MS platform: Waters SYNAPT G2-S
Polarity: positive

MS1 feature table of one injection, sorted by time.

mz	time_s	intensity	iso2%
219.065	190	1.8e3	-
151.111	190	1.5e3	-
189.055	190	1.5e3	-
337.107	190	1.3e3	-
1132.446	190	9.7e2	-
555.047	190	9.1e2	-
137.060	190	7.9e2	-
517.113	190	7.3e2	-
173.059	190	6.1e2	-
346.167	190	4.6e2	-
135.044	190	4.2e2	-
180.139	190	3.5e2	-
165.127	191	1.1e3	-
269.136	191	1.1e3	-
211.133	191	9.5e2	-
295.165	191	7.6e2	-
199.022	191	6.5e2	-
225.148	191	6.2e2	-
452.156	191	5.4e2	-
259.097	192	2.2e3	-
147.117	192	9.5e2	-
345.151	192	6.2e2	-
121.101	193	5.1e3	-
240.160	193	4.1e3	-
110.060	193	3.5e3	-
135.116	193	2.2e3	-
191.143	193	2.2e3	-
145.101	193	1.5e3	-
280.151	193	1.3e3	-
119.085	193	1.1e3	-
376.222	193	9.5e2	-
294.109	193	8.5e2	-
209.153	193	7.4e2	-
357.187	193	6.8e2	-
407.168	193	6.3e2	-
231.138	193	4.8e2	-
311.146	193	4.5e2	-
207.065	193	4.3e2	-
109.065	193	3.9e2	-
196.955	193	3.5e2	-
287.197	194	4.0e3	-
309.178	194	1.5e3	-
220.133	194	6.8e2	-
425.176	194	5.5e2	-
235.133	196	3.0e3	-
217.122	196	2.5e3	-
189.126	196	1.6e3	-
275.126	196	1.4e3	-
207.138	196	1.2e3	-
106.065	196	1.1e3	-
306.132	196	8.3e2	-
171.116	196	5.9e2	-
157.101	196	2.9e2	-
412.141	197	4.3e3	-
266.138	197	3.6e3	-
396.111	197	2.5e3	-
149.096	197	1.8e3	-
331.081	197	1.6e3	-
220.079	197	8.1e2	-
1162.703	197	5.4e2	-
205.051	197	4.5e2	-
161.096	197	4.5e2	-
996.601	197	4.1e2	-
290.137	197	3.1e2	-
459.128	198	6.6e3	-
181.122	198	2.4e3	-
477.102	198	2.1e3	-
258.169	198	7.2e2	-
210.149	198	5.3e2	-
123.117	198	5.2e2	-
139.007	198	4.6e2	-
195.102	198	4.4e2	-
224.129	198	4.4e2	-
194.155	198	3.3e2	-
137.132	198	3.3e2	-
125.096	198	3.1e2	-
415.163	199	4.1e3	-
227.059	199	2.2e3	-
287.092	199	8.3e2	-
354.227	199	7.2e2	-
209.048	199	6.8e2	-
325.025	199	4.6e2	-
1162.869	199	4.0e2	-
250.143	199	3.7e2	-
233.153	199	3.5e2	-
211.094	200	1.7e3	-
161.060	200	1.6e3	-
199.181	200	1.2e3	-
379.168	200	1.0e3	-
177.055	200	5.8e2	-
612.227	200	3.7e2	-
174.090	200	2.9e2	-
197.128	201	6.3e3	-
261.121	201	4.2e3	-
365.120	201	2.4e3	-
221.128	201	1.5e3	-
541.803	201	1.3e3	-
273.112	201	1.2e3	-
466.170	201	1.1e3	-
337.157	201	1.1e3	-
374.253	201	7.3e2	-
251.128	201	7.2e2	-
153.055	201	5.6e2	-
207.102	201	3.5e2	-
460.211	202	1.7e3	-
226.144	202	1.2e3	-
223.133	202	4.2e2	-
265.143	202	4.1e2	-
255.159	202	3.1e2	-
485.118	202	3.0e2	-
282.180	203	1.7e3	-
358.222	203	1.1e3	-
295.152	203	5.8e2	-
123.081	203	4.7e2	-
293.138	204	2.5e3	-
197.081	204	1.9e3	-
504.205	204	1.2e3	-
275.093	204	1.1e3	-
311.148	204	8.2e2	-
179.107	204	7.9e2	-
230.138	204	6.5e2	-
130.065	205	3.1e3	-
193.086	205	2.9e3	-
165.091	205	1.4e3	-
176.071	205	1.1e3	-
197.117	205	1.0e3	-
151.075	205	9.2e2	-
238.105	206	4.0e3	-
141.091	206	3.0e3	-
170.118	206	1.7e3	-
216.123	206	1.2e3	-
198.113	206	1.2e3	-
513.136	206	9.5e2	-
201.092	206	3.3e2	-
182.118	206	2.9e2	-
229.122	207	2.2e3	-
508.180	207	2.1e3	-
247.133	207	1.8e3	-
200.143	207	1.2e3	-
219.138	207	1.1e3	-
315.124	207	1.0e3	-
205.122	207	4.8e2	-
297.112	207	4.6e2	-
177.091	207	3.3e2	-
209.117	208	4.8e3	-
173.083	208	4.0e3	-
172.076	208	3.9e3	-
186.091	208	2.4e3	-
218.118	208	2.4e3	-
144.081	208	1.9e3	-
188.107	208	1.8e3	-
145.088	208	1.5e3	-
411.161	208	1.4e3	-
356.243	208	1.4e3	-
204.139	208	1.3e3	-
301.070	208	1.1e3	-
382.046	208	4.6e2	-
303.088	208	3.8e2	-
235.133	209	3.3e3	-
218.079	209	3.1e3	-
342.054	209	2.9e3	-
106.065	209	2.1e3	-
168.102	209	1.4e3	-
275.126	209	1.3e3	-
181.086	209	1.1e3	-
132.081	209	7.3e2	-
360.065	209	5.5e2	-
158.095	209	4.0e2	-
146.060	209	3.7e2	-
178.087	209	3.1e2	-
195.099	210	1.5e3	-
385.182	210	1.3e3	-
344.152	210	6.3e2	-
257.081	210	6.2e2	-
413.142	210	5.7e2	-
144.102	210	3.2e2	-
162.022	212	3.6e3	-
354.137	212	1.6e3	-
142.069	212	8.8e2	-
252.160	212	8.6e2	-
144.011	212	7.9e2	-
147.117	212	7.8e2	-
109.101	212	7.7e2	-
383.167	212	6.7e2	-
374.254	212	6.4e2	-
215.128	212	3.9e2	-
186.112	212	3.7e2	-
133.101	213	6.7e3	-
211.169	213	6.5e3	-
193.159	213	4.9e3	-
256.154	213	4.5e3	-
369.191	213	3.3e3	-
541.094	213	2.9e3	-
119.086	213	2.8e3	-
387.201	213	2.7e3	-
238.144	213	2.1e3	-
278.136	213	1.5e3	-
404.228	213	1.4e3	-
135.117	213	1.3e3	-
557.066	213	1.0e3	-
163.112	213	9.4e2	-
181.123	213	8.4e2	-
210.149	213	7.9e2	-
121.101	213	6.8e2	-
523.117	213	6.6e2	-
233.119	213	3.1e2	-
425.153	214	3.5e3	-
341.219	214	1.3e3	-
233.153	214	8.0e2	-
213.077	214	6.4e2	-
125.096	214	5.8e2	-
431.106	214	3.4e2	-
153.091	215	2.1e3	-
179.107	215	2.1e3	-
254.139	215	2.0e3	-
369.116	215	1.8e3	-
294.131	215	1.3e3	-
272.149	215	1.0e3	-
308.147	215	8.6e2	-
372.238	216	4.0e3	-
268.153	216	9.4e2	-
376.215	216	6.9e2	-
207.066	216	5.9e2	-
175.112	216	5.0e2	-
337.159	216	4.6e2	-
165.055	216	4.6e2	-
199.075	216	4.1e2	-
226.145	216	3.6e2	-
208.134	216	3.2e2	-
230.118	216	3.2e2	-
253.144	217	6.1e2	-
339.017	217	5.3e2	-
390.978	217	4.4e2	-
264.125	217	3.7e2	-
227.070	217	3.5e2	-
493.031	217	3.2e2	-
192.103	217	3.0e2	-
177.948	217	3.0e2	-
335.022	218	4.7e3	7
277.047	218	3.2e3	-
328.212	218	6.3e2	-
194.118	218	5.3e2	-
293.020	218	3.8e2	-
197.081	218	3.6e2	-
187.112	218	3.1e2	-
427.185	219	3.7e3	-
513.139	219	1.0e3	-
413.994	219	7.3e2	-
433.001	219	5.6e2	-
131.049	219	4.1e2	-
416.266	219	3.3e2	-
149.059	219	3.3e2	-
207.101	220	6.7e2	-
163.075	220	5.0e2	-
221.116	220	4.6e2	-
167.107	220	2.9e2	-
239.139	221	4.8e3	-
221.128	221	1.9e3	-
309.168	221	4.2e2	-
262.109	221	3.4e2	-
249.113	221	3.2e2	-
134.096	222	3.6e3	-
176.107	222	2.4e3	-
148.112	222	2.2e3	-
263.138	222	1.5e3	-
249.147	222	1.2e3	-
211.144	222	8.9e2	-
267.120	222	8.7e2	-
207.138	222	7.9e2	-
193.133	222	7.1e2	-
257.071	222	7.1e2	-
197.129	222	7.0e2	-
173.132	222	6.2e2	-
153.127	223	7.0e3	-
206.154	223	6.8e3	-
195.138	223	5.7e3	-
118.050	223	4.5e3	-
133.101	223	3.4e3	-
308.119	223	3.4e3	-
561.313	223	3.1e3	-
235.133	223	2.4e3	-
159.117	223	2.4e3	-
224.164	223	2.0e3	-
182.082	223	1.9e3	-
293.136	223	1.5e3	-
466.171	223	1.4e3	-
151.112	223	1.4e3	-
107.086	223	1.4e3	-
195.099	223	1.3e3	-
181.086	223	1.1e3	-
217.122	223	1.0e3	-
121.101	223	7.5e2	-
471.126	223	7.5e2	-
189.128	223	7.4e2	-
105.070	223	6.9e2	-
193.122	223	6.3e2	-
409.185	223	4.1e2	-
247.169	223	3.4e2	-
412.101	223	3.1e2	-
495.237	224	2.8e3	-
273.112	224	1.1e3	-
131.086	224	6.3e2	-
311.143	224	6.3e2	-
475.084	224	5.0e2	-
107.049	224	4.3e2	-
324.086	224	4.0e2	-
123.081	224	3.9e2	-
233.117	224	3.5e2	-
280.097	224	3.1e2	-
209.117	225	2.2e3	-
210.111	225	2.0e3	-
226.076	225	1.6e3	-
374.253	225	6.9e2	-
411.162	225	5.7e2	-
251.127	225	5.2e2	-
113.987	225	4.4e2	-
306.131	225	3.4e2	-
203.110	226	6.2e3	-
125.096	226	4.7e3	-
507.112	226	4.2e3	-
220.137	226	2.0e3	-
397.179	226	1.4e3	-
143.107	226	1.3e3	-
331.082	226	1.1e3	-
216.138	226	1.0e3	-
192.139	226	9.6e2	-
191.143	226	9.5e2	-
396.171	226	7.2e2	-
209.154	226	6.2e2	-
407.169	226	5.4e2	-
238.143	228	1.3e3	-
163.112	228	1.1e3	-
110.060	228	3.4e2	-
156.066	229	1.1e3	-
278.136	229	9.0e2	-
337.037	229	8.3e2	-
215.143	229	6.8e2	-
205.158	229	3.7e2	-
187.148	229	3.5e2	-
251.164	230	2.9e3	-
167.070	230	2.8e3	-
121.065	230	2.6e3	-
249.073	230	2.6e3	-
285.076	230	2.2e3	-
233.153	230	1.7e3	-
376.269	230	1.5e3	-
343.223	230	1.2e3	-
291.156	230	1.2e3	-
219.138	230	1.1e3	-
437.170	230	8.0e2	-
370.221	230	6.8e2	-
203.143	230	3.4e2	-
247.133	231	2.4e3	-
265.143	231	2.0e3	-
416.264	231	2.0e3	-
398.252	231	8.4e2	-
229.122	231	5.8e2	-
259.096	231	4.3e2	-
266.139	232	2.4e3	-
263.127	232	1.9e3	-
582.217	232	1.5e3	-
477.103	232	1.2e3	-
344.243	232	1.2e3	-
149.096	232	6.9e2	-
245.117	232	6.7e2	-
538.229	232	4.9e2	-
197.117	232	4.5e2	-
265.104	232	3.9e2	-
859.194	232	3.3e2	-
389.156	232	3.2e2	-
194.118	232	3.2e2	-
516.248	233	1.6e3	-
330.227	233	5.5e2	-
177.163	233	5.2e2	-
316.213	233	5.1e2	-
411.199	233	3.5e2	-
395.163	234	1.5e3	-
253.155	234	7.2e2	-
196.954	234	6.1e2	-
286.079	234	4.0e2	-
307.059	234	3.5e2	-
281.077	235	3.5e2	-
273.113	235	3.1e2	-
347.232	236	5.7e2	-
277.142	236	3.2e2	-
445.112	236	3.1e2	-
458.172	236	3.1e2	-
249.147	237	7.2e2	-
461.108	237	7.0e2	-
371.167	237	5.5e2	-
155.070	237	3.4e2	-
385.183	237	3.2e2	-
286.110	237	3.0e2	-
272.059	238	1.3e3	-
512.155	238	9.2e2	-
288.070	238	8.8e2	-
137.060	238	8.6e2	-
258.115	238	4.9e2	-
308.147	238	4.4e2	-
328.122	239	7.9e2	-
